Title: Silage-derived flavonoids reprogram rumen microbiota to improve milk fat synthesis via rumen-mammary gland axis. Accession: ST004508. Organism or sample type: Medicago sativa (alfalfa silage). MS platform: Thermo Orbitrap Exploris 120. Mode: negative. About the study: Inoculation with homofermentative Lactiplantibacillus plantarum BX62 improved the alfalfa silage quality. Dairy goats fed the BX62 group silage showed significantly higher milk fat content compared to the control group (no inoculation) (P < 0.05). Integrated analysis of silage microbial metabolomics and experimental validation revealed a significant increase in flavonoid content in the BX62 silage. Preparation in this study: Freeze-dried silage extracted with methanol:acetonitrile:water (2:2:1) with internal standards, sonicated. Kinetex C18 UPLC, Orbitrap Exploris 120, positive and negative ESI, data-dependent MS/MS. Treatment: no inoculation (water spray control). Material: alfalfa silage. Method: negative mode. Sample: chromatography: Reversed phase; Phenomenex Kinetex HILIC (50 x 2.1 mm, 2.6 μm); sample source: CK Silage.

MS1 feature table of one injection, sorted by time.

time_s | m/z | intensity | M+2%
260 | 625.4649 | 9.9e5 | -
260 | 837.4431 | 9.6e5 | -
261 | 945.5183 | 2.3e6 | -
261 | 1057.4977 | 6.3e6 | -
261 | 585.2932 | 3.3e6 | -
261 | 417.2840 | 2.0e6 | -
261 | 506.7432 | 1.9e6 | -
261 | 1023.5105 | 1.4e6 | -
261 | 623.4505 | 1.2e6 | -
261 | 1011.4725 | 1.1e6 | -
261 | 374.2448 | 1.0e6 | -
262 | 422.2893 | 4.2e6 | -
262 | 1043.5410 | 3.7e6 | 18
262 | 981.4894 | 2.1e6 | -
262 | 373.1486 | 2.1e6 | -
262 | 104.6108 | 1.6e6 | -
262 | 616.2529 | 7.9e6 | -
262 | 424.3050 | 6.6e6 | -
262 | 537.4139 | 3.6e6 | -
262 | 422.2528 | 3.1e6 | -
262 | 1059.0036 | 2.3e6 | -
262 | 440.2456 | 1.8e6 | -
262 | 1044.0428 | 1.5e6 | -
262 | 586.2427 | 1.1e6 | -
262 | 393.2399 | 1.0e6 | -
262 | 506.2419 | 3.7e6 | -
262 | 941.4395 | 2.1e6 | -
262 | 609.2569 | 1.1e6 | -
262 | 257.2108 | 1.0e6 | -
262 | 564.7491 | 9.9e5 | -
263 | 349.2133 | 7.3e6 | 32
263 | 269.1745 | 2.9e6 | -
263 | 381.2623 | 1.2e6 | -
263 | 313.0771 | 7.0e6 | 15
263 | 341.2318 | 1.6e6 | -
263 | 297.0461 | 1.5e6 | -
263 | 376.2315 | 1.5e6 | -
263 | 353.1588 | 1.3e6 | -
263 | 91.0216 | 1.0e6 | -
264 | 277.1796 | 5.2e6 | -
264 | 397.2576 | 3.9e6 | -
264 | 339.2160 | 3.1e6 | -
264 | 350.2316 | 3.0e6 | -
264 | 361.2944 | 9.4e5 | -
264 | 410.1925 | 1.4e6 | -
264 | 141.0160 | 1.4e6 | -
265 | 100.9331 | 5.3e6 | -
265 | 364.2475 | 2.1e6 | -
265 | 976.5102 | 1.5e6 | -
265 | 243.1953 | 1.3e6 | -
265 | 233.1536 | 3.8e6 | -
265 | 306.2055 | 2.8e6 | -
265 | 247.1695 | 1.5e6 | -
266 | 394.2581 | 4.3e6 | -
266 | 1011.5173 | 2.5e6 | -
266 | 414.2738 | 1.5e6 | -
266 | 607.4553 | 1.3e6 | -
266 | 83.0246 | 1.3e6 | -
266 | 375.2129 | 3.1e6 | -
266 | 795.5388 | 2.2e6 | -
266 | 564.2490 | 2.0e6 | -
266 | 533.3827 | 1.8e6 | -
266 | 600.2395 | 1.6e6 | -
266 | 535.3985 | 1.1e6 | -
266 | 215.1640 | 1.1e6 | -
266 | 456.2738 | 3.8e6 | -
266 | 337.2370 | 2.6e6 | -
266 | 583.3983 | 1.8e6 | -
266 | 297.1512 | 1.8e6 | -
266 | 537.3412 | 1.7e6 | -
266 | 384.2446 | 1.7e6 | -
266 | 607.3949 | 1.4e6 | -
266 | 463.1963 | 1.3e6 | -
266 | 405.2240 | 1.2e6 | -
266 | 515.2505 | 1.1e6 | -
266 | 420.2734 | 1.1e6 | -
266 | 449.2526 | 1.1e6 | -
267 | 356.2059 | 4.5e6 | -
267 | 381.2259 | 4.0e6 | -
267 | 301.0342 | 3.7e6 | -
267 | 637.4293 | 3.6e6 | -
267 | 73.3035 | 3.4e6 | -
267 | 355.2473 | 1.3e6 | -
267 | 376.2603 | 1.0e6 | -
267 | 116.9280 | 6.0e6 | -
267 | 447.2369 | 4.8e6 | -
267 | 458.2893 | 4.6e6 | -
267 | 563.2490 | 2.1e6 | -
267 | 133.0136 | 1.9e6 | -
267 | 487.2881 | 1.9e6 | -
267 | 331.0435 | 1.7e6 | -
267 | 600.7421 | 1.3e6 | -
267 | 581.2854 | 1.2e6 | -
267 | 73.3020 | 1.1e6 | -
267 | 393.1355 | 2.6e6 | -
267 | 473.2733 | 1.6e6 | -
267 | 331.1161 | 1.4e6 | -
267 | 623.2482 | 1.3e6 | -
267 | 409.1875 | 1.3e6 | -
267 | 559.3253 | 1.2e6 | -
